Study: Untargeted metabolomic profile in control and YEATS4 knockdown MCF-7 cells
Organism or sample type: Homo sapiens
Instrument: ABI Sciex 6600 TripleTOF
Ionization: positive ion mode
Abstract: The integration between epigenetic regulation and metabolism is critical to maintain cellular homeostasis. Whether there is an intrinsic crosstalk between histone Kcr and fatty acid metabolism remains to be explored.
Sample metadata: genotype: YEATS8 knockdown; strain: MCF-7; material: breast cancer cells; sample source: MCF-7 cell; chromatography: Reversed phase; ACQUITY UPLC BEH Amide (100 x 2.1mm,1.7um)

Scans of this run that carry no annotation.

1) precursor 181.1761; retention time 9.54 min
mz,intensity
54.9891,10
71.9550,7
98.9783,100
124.1162,7
125.1108,14
136.0628,7
165.1502,7
166.1505,14
181.1799,17

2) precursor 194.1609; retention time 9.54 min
mz,intensity
55.0193,33
57.0432,67
59.0519,33
60.0823,33
70.0156,33
71.0021,33
85.0906,33
93.0710,33
95.9262,33
96.0873,33
98.9811,100
104.9910,33
107.0094,33
107.1272,33
110.0989,33
116.8574,33
117.0641,33
118.0302,67
130.0233,33
132.1052,33
138.0916,67
148.0431,33
158.9533,33
164.1116,33
166.0346,33
166.1686,33
173.1499,33
176.1102,33

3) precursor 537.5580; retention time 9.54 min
mz,intensity
46.9535,50
55.8901,50
56.9785,50
103.0017,50
111.8755,100
114.1223,50
150.8124,50
164.9480,50
199.9618,50
223.0656,50
232.2725,50
243.8683,100
250.0165,50
257.2321,50
270.2379,50
273.9586,50
277.0120,50
281.0592,50
281.3302,50
282.2952,100
283.0607,50
291.9992,50
298.9881,50
320.0054,50
338.7450,50
370.1651,50
384.1770,50
417.0500,100

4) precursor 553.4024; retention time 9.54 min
mz,intensity
53.0432,20
64.0803,20
70.8778,20
84.0875,20
112.9379,20
114.9722,20
131.9276,20
144.9913,20
147.8841,20
162.2052,20
172.9798,20
186.9166,20
190.0577,20
199.1181,20
221.7452,20
237.0604,20
240.2148,20
275.9838,20
282.0402,20
284.3082,20
292.0449,20
294.2875,20
296.1469,20
312.2271,20
313.1938,60
370.4031,40
429.3105,40
537.4124,100

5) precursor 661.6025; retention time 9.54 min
mz,intensity
56.9838,33
111.8770,33
156.0854,33
158.9941,33
164.1944,33
195.8064,33
200.2103,33
209.1225,33
245.3057,33
298.9808,33
305.7597,33
312.9302,33
313.1888,33
342.8155,33
349.3831,33
442.9961,33
444.2126,33
451.3200,33
477.3983,33
485.3658,33
487.0640,33
492.2106,33
493.0372,33
507.2904,33
508.4940,33
553.4056,33
565.8661,33
661.6073,100

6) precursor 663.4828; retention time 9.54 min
mz,intensity
65.0106,6
103.0517,6
106.0390,6
107.9944,6
136.0661,11
137.0317,6
155.9765,6
185.1894,6
198.8228,6
199.9917,6
232.0926,6
246.9306,6
305.8310,6
323.6662,6
354.7890,6
354.9716,6
368.9467,6
381.7842,6
402.6992,6
428.0535,17
439.2209,6
484.2394,11
495.2678,17
524.0928,11
551.3511,88
607.4178,100
661.6110,11
663.4775,73

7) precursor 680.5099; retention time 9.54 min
mz,intensity
158.8594,5
495.2897,5
551.3578,24
607.4075,54
663.4739,100

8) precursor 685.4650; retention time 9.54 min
mz,intensity
47.0614,13
70.0767,13
109.9293,13
117.0976,13
121.8517,13
122.8808,13
181.1704,13
184.0475,13
199.9380,13
208.0387,13
218.9977,13
221.0928,13
265.9258,13
295.1102,13
310.9099,13
342.0223,13
342.3577,13
355.0776,13
368.9224,13
429.1009,26
430.1146,26
450.0520,26
536.2174,26
551.3478,26
607.4144,65
663.4775,100
664.3973,26
685.4560,97

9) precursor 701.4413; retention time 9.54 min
mz,intensity
95.0212,25
97.8962,25
106.0028,25
111.1217,25
137.0268,25
185.2220,25
196.8047,25
236.1956,25
247.8546,25
263.8490,25
277.9719,25
279.2550,25
296.0138,25
297.1271,25
298.1139,25
335.9650,25
357.0718,25
395.4029,25
397.9444,25
419.4499,25
438.6909,25
457.9363,25
473.0387,25
483.4635,25
500.3066,50
674.3709,50
685.4449,75
701.4470,100

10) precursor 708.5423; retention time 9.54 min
mz,intensity
46.0660,5
431.0507,5
495.2960,5
551.3445,10
607.4213,24
663.4739,100
701.4432,7

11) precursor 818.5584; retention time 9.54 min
mz,intensity
46.0660,19
125.8854,19
156.0818,100
163.1767,9
170.9747,9
186.1814,9
187.1492,9
189.1694,9
194.2304,9
218.8750,9
321.3014,9
380.7168,19
383.9264,9
386.7817,9
387.4343,9
389.2372,9
389.7503,9
390.1166,9
390.3998,9
391.3334,9
398.2024,9
429.0951,19
483.2009,19
551.3445,19
607.4178,37
663.4884,55
676.9207,19
708.5518,19

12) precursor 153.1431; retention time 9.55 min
mz,intensity
42.0093,43
43.0274,43
47.0181,43
49.0360,43
50.0071,43
51.0189,43
52.0632,43
53.0371,50
55.0413,43
58.0390,43
59.0282,43
59.9756,43
67.9033,50
76.0188,50
82.0561,100
96.0722,50
103.1431,43
104.0069,43
104.9910,43
107.0676,43
107.8996,43
108.0792,50
109.0838,43
109.8779,43
110.0945,43
110.8686,43
113.9273,43
114.1209,50
